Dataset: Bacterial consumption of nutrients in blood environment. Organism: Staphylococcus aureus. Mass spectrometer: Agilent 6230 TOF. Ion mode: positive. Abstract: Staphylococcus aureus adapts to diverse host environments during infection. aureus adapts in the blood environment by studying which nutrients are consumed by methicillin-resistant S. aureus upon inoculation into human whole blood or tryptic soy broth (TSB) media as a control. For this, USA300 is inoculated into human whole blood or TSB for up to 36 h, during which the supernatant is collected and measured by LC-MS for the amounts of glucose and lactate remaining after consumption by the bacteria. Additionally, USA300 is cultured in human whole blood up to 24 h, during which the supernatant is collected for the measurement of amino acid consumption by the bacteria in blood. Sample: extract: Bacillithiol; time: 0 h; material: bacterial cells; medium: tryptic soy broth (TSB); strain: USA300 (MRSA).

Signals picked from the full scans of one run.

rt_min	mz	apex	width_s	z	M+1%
20.76	106.086	8.8e4	10	-	-
21.17	195.083	4.9e4	9	-	-
21.17	127.041	4.6e4	22	-	-
21.44	146.110	7.5e4	18	-	-
21.49	127.041	4.3e4	40	-	-
21.51	127.035	4.5e4	37	-	-
21.69	195.082	4.6e4	7	-	-
21.77	269.119	5.5e4	15	-	-
21.79	146.110	7.7e4	17	-	-
21.89	231.110	3.8e4	7	-	-
22.21	127.042	4.2e4	10	-	-
22.29	106.086	8.8e4	18	-	-
22.36	127.035	4.3e4	8	-	-
22.52	146.110	7.4e4	31	-	-
22.64	127.042	4.2e4	7	-	-
22.92	106.086	9.0e4	37	-	-
22.99	146.110	7.6e4	16	-	-
23.06	127.041	4.8e4	34	-	-
